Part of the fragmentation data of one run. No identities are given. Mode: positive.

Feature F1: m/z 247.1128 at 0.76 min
productMz = [86.0661,88.0093,109.9964,113.0801,124.0127,132.0761,141.0778,156.0791,166.0639,201.1053]
ab = [90,29,32,38,12,28,100,17,32,20]

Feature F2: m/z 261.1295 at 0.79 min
productMz = [84.0137,85.0161,86.0660,102.0264,132.0764,133.0791,152.0838,197.1086,198.1123,243.1149]
ab = [100,4,63,26,41,3,4,30,3,6]

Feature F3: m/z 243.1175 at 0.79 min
productMz = [84.0135,84.0516,84.9291,85.0157,86.0659,109.9983,129.0753,132.0767,141.0785,182.0265]
ab = [100,12,20,10,92,10,22,35,10,12]

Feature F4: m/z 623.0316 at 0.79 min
productMz = [393.9615,413.9681,415.9649,455.9815,475.9882,477.9845,540.0027,541.0046,558.0140,623.0311]
ab = [14,10,9,14,19,29,75,8,24,100]

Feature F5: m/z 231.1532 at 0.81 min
productMz = [69.0375,70.0341,84.9979,86.0011,86.0661,116.0436,144.0779,173.0592]
ab = [11,4,100,4,77,6,8,6]

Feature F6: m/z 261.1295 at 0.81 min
productMz = [84.0140,86.0661,102.0272,129.0433,132.0767,152.0849,154.9794,191.0016,197.1083,243.1169]
ab = [100,70,28,5,51,5,7,8,32,8]

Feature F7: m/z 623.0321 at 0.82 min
productMz = [331.9428,393.9618,413.9692,415.9662,455.9829,475.9888,477.9846,540.0036,558.0139,623.0309]
ab = [9,19,9,11,15,17,32,87,26,100]

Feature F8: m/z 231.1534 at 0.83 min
productMz = [69.0374,70.0324,84.9976,86.0659,116.0436]
ab = [11,22,51,100,19]

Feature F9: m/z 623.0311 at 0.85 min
productMz = [393.9626,413.9698,415.9657,455.9807,475.9894,477.9846,540.0025,541.0061,558.0147,623.0319]
ab = [14,9,12,16,18,29,85,9,24,100]

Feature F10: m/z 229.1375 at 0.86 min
productMz = [69.0363,70.0325,71.0346,84.9979,86.0659,87.0694,116.0438,229.1364]
ab = [12,84,5,8,100,3,87,4]

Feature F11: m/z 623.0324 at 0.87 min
productMz = [393.9620,413.9711,415.9645,455.9818,475.9905,477.9856,540.0037,541.0035,558.0134,623.0314]
ab = [15,10,11,15,16,29,90,9,22,100]

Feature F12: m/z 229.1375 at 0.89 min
productMz = [69.0370,70.0326,71.0354,72.0476,86.0661,116.0434,117.0457,229.1364]
ab = [10,82,6,3,69,100,3,3]

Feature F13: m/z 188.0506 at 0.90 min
productMz = [91.0241,115.0270,117.0318,118.0382,119.0415,142.0410,143.0486,144.0558,146.0360,170.0382]
ab = [21,35,16,100,7,28,68,27,31,12]

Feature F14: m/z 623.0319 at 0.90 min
productMz = [393.9628,413.9704,415.9646,455.9831,475.9891,477.9846,540.0035,541.0081,558.0153,623.0322]
ab = [19,10,11,14,19,34,90,9,27,100]

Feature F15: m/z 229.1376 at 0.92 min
productMz = [69.0371,70.0326,72.0485,86.0659,116.0436,117.0456,132.0787,170.0594]
ab = [8,42,26,77,100,5,4,3]

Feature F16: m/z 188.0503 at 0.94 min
productMz = [91.0245,115.0270,116.0318,117.0314,118.0382,142.0406,143.0487,144.0553,146.0361,170.0380]
ab = [22,36,7,16,100,23,68,23,28,9]

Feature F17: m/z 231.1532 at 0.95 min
productMz = [69.0376,70.0328,72.0482,73.0521,84.0133,86.0659,87.0675,116.0434,117.0467,132.0760]
ab = [5,30,71,4,6,100,6,81,7,9]

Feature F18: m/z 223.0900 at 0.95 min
productMz = [103.0260,107.0296,108.0399,120.0542,121.0578,131.0245,166.0642,185.0616,186.0691]
ab = [12,3,11,100,7,3,6,11,17]

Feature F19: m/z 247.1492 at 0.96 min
productMz = [83.0546,84.0136,118.0959,130.0244,158.0744,168.0593,185.0865,229.1370,230.1208,231.0950]
ab = [9,33,12,24,11,20,100,9,10,31]

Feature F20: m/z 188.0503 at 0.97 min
productMz = [91.0245,115.0270,116.0329,117.0311,118.0383,142.0404,143.0487,144.0556,146.0360,170.0379]
ab = [22,35,8,19,100,25,71,23,29,9]

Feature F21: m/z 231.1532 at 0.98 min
productMz = [69.0366,70.0329,72.0486,86.0662,87.0684,116.0435,117.0470,132.0752]
ab = [4,28,45,100,4,84,4,6]

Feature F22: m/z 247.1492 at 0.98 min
productMz = [84.0139,118.0381,118.0964,130.0235,158.0736,168.0593,185.0871,186.0912,230.1212,231.0954]
ab = [25,12,9,16,10,18,100,8,7,27]

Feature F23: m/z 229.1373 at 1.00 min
productMz = [69.0379,70.0326,72.0476,86.0660,116.0433,117.0478]
ab = [4,28,12,77,100,4]

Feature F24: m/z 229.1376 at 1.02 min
productMz = [69.0375,70.0327,72.0484,86.0662,116.0437,117.0455]
ab = [6,34,3,66,100,4]

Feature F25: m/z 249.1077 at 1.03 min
productMz = [118.0385,146.0363,157.0541,158.0728,168.0584,185.0866,186.0902,204.0834,231.0946,249.1062]
ab = [9,9,9,11,16,100,15,9,31,38]

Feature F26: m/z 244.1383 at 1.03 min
productMz = [83.0175,84.0495,84.9980,129.0499,144.0770,185.0605,244.1386]
ab = [6,6,100,3,12,14,7]

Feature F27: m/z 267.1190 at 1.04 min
productMz = [74.0280,97.9392,103.0252,120.0541,121.0567,136.0365,160.0905,166.0642,176.0882,202.1131]
ab = [16,4,6,100,7,9,4,29,5,8]

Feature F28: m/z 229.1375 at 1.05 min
productMz = [69.0363,70.0325,86.0661,116.0434,117.0471]
ab = [3,31,47,100,5]

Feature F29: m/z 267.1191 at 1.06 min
productMz = [74.0275,103.0254,120.0545,121.0575,131.0238,136.0374,146.0346,149.0349,166.0646,202.1143]
ab = [15,4,100,8,6,5,7,5,25,7]

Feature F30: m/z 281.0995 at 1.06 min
productMz = [91.0244,103.0260,120.0543,130.0383,131.0237,166.0636,172.0533,175.0647,182.0390,200.0507]
ab = [11,7,100,6,5,16,8,19,7,11]

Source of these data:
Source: Gymnopilus ventricosus
MS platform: impact HD
Setting: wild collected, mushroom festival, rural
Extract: methanol
Material: mushroom fruiting body tissue
Project: Mount Pisgah Mushrooms 2019 Samples
Keywords: Mushrooms, Mount Pisgah
